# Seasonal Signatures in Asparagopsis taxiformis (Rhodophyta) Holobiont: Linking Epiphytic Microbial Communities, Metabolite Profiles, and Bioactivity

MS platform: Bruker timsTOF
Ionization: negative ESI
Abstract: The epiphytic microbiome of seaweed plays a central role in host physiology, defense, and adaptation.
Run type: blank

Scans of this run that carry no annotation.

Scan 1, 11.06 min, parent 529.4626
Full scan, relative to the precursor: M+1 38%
Vs >70%	529.4631
W <10%	527.4440

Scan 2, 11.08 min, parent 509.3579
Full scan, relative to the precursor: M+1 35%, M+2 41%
Vs >70%	363.1872; 433.2656

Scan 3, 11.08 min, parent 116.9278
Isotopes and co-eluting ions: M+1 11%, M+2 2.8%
Vs >70%	116.9289
S 30-70%	100.9258

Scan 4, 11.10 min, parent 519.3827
Vs >70%	473.3848
M 10-30%	474.3894
W <10%	466.3608; 473.3441

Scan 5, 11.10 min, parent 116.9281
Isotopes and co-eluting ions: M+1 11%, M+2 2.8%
Vs >70%	116.9283
S 30-70%	100.9259
W <10%	100.0348

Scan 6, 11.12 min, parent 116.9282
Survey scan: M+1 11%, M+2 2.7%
Vs >70%	116.9284
S 30-70%	100.9262

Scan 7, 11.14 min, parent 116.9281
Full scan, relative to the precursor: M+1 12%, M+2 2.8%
Vs >70%	116.9286
S 30-70%	100.9259
W <10%	100.2515

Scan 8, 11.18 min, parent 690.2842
Vs >70%	642.5764
S 30-70%	284.2569; 643.5753

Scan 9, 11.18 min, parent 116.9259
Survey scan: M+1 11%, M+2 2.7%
Vs >70%	116.9285
S 30-70%	100.9260
W <10%	100.2825; 100.5254; 101.6872

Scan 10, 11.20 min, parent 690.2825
Vs >70%	284.2587; 642.5776
S 30-70%	643.5833
M 10-30%	136.8901; 256.2644; 285.2639; 641.5651

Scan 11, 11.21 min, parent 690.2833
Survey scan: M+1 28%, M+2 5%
Vs >70%	284.2600
S 30-70%	642.5763
M 10-30%	285.2653; 312.2857; 643.5728
W <10%	139.0229; 286.2642; 434.3122; 641.5746; 644.5833

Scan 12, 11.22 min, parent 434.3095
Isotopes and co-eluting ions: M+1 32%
Vs >70%	139.0228

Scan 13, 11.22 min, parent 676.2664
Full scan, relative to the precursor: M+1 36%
Vs >70%	116.9284; 126.9047; 226.2156; 617.4763

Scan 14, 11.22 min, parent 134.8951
Vs >70%	134.8949

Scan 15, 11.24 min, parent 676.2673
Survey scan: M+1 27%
Vs >70%	284.2591
S 30-70%	564.7939; 617.4863

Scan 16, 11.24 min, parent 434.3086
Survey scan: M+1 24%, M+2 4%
Vs >70%	139.0220; 312.2910
S 30-70%	417.2867

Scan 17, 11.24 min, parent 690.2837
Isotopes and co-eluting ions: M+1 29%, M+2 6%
Vs >70%	284.2593
M 10-30%	285.2628; 570.2429; 642.5707; 643.5751
W <10%	170.8452; 312.2902; 325.2633; 465.2458; 673.4715

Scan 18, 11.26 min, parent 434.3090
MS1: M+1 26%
Vs >70%	312.2895

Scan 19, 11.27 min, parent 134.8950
Vs >70%	134.8943

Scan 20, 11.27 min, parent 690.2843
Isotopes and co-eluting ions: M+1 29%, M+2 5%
Vs >70%	284.2603
M 10-30%	285.2644; 642.5739
W <10%	134.8956; 160.9925; 285.2473; 286.2691; 302.9836; 643.5765

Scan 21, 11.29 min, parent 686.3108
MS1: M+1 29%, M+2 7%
Vs >70%	641.5752
M 10-30%	312.2908; 642.5721
W <10%	266.0005

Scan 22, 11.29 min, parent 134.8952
Vs >70%	134.8953

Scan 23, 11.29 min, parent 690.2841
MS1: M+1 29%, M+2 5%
Vs >70%	284.2602
M 10-30%	285.2632; 642.5751
W <10%	214.8383; 284.1337; 314.2939; 330.2964; 643.5637; 643.5834

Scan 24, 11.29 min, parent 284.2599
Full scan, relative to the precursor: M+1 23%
Vs >70%	221.0675

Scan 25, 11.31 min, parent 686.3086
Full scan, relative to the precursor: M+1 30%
Vs >70%	641.5727
S 30-70%	134.8955; 312.2922; 642.5712
M 10-30%	305.0075

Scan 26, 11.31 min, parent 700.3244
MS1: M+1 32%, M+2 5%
Vs >70%	641.5740
S 30-70%	312.2903; 642.5754
M 10-30%	313.2901; 476.2737; 496.2812
W <10%	264.9892; 305.0025; 456.2694; 477.2813; 497.2790; 516.2885; 523.8472

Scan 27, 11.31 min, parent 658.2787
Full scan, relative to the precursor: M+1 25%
Vs >70%	126.9044; 593.3171

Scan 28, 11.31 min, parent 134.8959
Vs >70%	134.8954

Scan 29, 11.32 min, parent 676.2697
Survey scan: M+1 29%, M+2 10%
Vs >70%	284.2588

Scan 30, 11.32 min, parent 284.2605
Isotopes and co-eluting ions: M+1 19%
Vs >70%	221.0674

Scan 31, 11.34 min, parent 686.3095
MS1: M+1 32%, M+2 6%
Vs >70%	641.5694
S 30-70%	134.8969; 312.2885
M 10-30%	116.9278; 130.9455; 313.2954

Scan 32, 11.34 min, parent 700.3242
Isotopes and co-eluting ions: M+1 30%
Vs >70%	312.2911; 641.5734
S 30-70%	642.5756
M 10-30%	284.9959; 313.2936; 476.2751
W <10%	126.9044; 264.9908; 304.9974; 426.2782; 456.2715; 477.2793; 496.2801; 497.2854; 516.2851; 517.2958; 540.2692

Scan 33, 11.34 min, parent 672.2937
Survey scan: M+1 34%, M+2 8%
Vs >70%	116.9290
S 30-70%	282.2814; 284.2591; 611.3239; 613.3293

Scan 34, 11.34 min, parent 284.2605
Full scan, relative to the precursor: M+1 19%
Vs >70%	221.0696

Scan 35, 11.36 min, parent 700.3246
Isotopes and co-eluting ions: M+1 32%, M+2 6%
Vs >70%	312.2893; 641.5728
S 30-70%	642.5703
M 10-30%	305.0016; 313.2941; 476.2771; 496.2846
W <10%	264.9927; 312.2530; 314.2982; 436.2654; 456.2675; 457.2720; 477.2812; 497.2861; 516.2872; 517.2935; 560.2812; 643.5751

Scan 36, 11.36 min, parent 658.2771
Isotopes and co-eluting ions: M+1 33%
Vs >70%	613.3017

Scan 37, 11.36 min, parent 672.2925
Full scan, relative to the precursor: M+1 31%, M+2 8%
Vs >70%	284.2617
S 30-70%	116.9295
M 10-30%	117.9270; 118.9265; 282.2803; 593.3207; 611.3284

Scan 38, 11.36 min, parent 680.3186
Vs >70%	126.9040

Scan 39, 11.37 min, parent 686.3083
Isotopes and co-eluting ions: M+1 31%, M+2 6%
Vs >70%	312.2920; 641.5698; 642.5760
S 30-70%	134.8951
M 10-30%	284.9922; 313.2959; 516.2936

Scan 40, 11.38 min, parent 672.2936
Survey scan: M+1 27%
Vs >70%	116.9260; 282.2791
S 30-70%	284.2610; 611.3307; 612.3251
M 10-30%	117.9274; 468.2555

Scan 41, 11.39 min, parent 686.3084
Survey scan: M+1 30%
Vs >70%	312.2902
S 30-70%	641.5743
M 10-30%	134.8975; 476.2779; 485.8045; 642.5685

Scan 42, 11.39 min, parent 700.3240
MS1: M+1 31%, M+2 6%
Vs >70%	312.2917; 641.5752
M 10-30%	313.2962; 456.2677; 476.2769; 496.2814; 516.2859; 642.5753
W <10%	116.9290; 305.0046; 325.0081; 426.2740; 436.2623; 477.2793; 517.2903; 540.2688; 641.5410; 641.6204; 642.6308

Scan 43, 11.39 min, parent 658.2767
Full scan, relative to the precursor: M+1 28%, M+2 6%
Vs >70%	611.3126; 611.3282

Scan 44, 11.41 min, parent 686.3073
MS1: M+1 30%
Vs >70%	641.5781
S 30-70%	312.2920; 642.5797
M 10-30%	134.8955; 427.2825; 476.2764; 516.2861; 517.2871

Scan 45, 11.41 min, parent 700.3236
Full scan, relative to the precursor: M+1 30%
Vs >70%	312.2903; 641.5728
S 30-70%	313.2937; 476.2761
M 10-30%	264.9898; 496.2771; 516.2847; 517.2973; 642.5729
W <10%	304.9973; 305.0063; 321.2910; 367.3506; 427.1132; 456.2661; 457.2760; 497.2703; 540.2686; 541.2836

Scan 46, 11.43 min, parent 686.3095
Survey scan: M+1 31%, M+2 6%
Vs >70%	641.5756
S 30-70%	134.8940; 312.2902
M 10-30%	329.2869

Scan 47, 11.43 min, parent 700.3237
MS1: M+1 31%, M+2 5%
Vs >70%	312.2910; 641.5737
M 10-30%	305.0018; 313.2945; 476.2806; 496.2822; 642.5787
W <10%	264.9917; 284.9979; 314.2996; 315.2998; 456.2654; 477.2805; 516.2842; 517.2847; 642.5112

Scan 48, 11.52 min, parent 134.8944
Vs >70%	134.8939
M 10-30%	100.9249

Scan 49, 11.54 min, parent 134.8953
Vs >70%	134.8952

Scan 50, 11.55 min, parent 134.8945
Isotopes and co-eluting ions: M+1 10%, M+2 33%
Vs >70%	134.8959
M 10-30%	100.9257

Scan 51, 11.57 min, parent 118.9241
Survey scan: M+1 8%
Vs >70%	100.9260
S 30-70%	118.9247
M 10-30%	101.9234

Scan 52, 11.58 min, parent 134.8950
Vs >70%	134.8938

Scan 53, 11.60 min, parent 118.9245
Vs >70%	100.9256; 118.9244
M 10-30%	101.9249

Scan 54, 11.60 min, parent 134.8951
Vs >70%	134.8947
M 10-30%	134.9498

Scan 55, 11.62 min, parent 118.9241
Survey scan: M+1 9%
Vs >70%	100.9264; 118.9238
S 30-70%	101.9226

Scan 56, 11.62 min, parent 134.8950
Vs >70%	134.8951

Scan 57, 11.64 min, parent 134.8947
Vs >70%	134.8940

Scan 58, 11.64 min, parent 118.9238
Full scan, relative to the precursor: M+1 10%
Vs >70%	118.9256
S 30-70%	100.9270; 101.9244

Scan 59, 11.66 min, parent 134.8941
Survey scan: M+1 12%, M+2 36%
Vs >70%	134.8944
M 10-30%	135.0452

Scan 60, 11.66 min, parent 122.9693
Vs >70%	122.9704
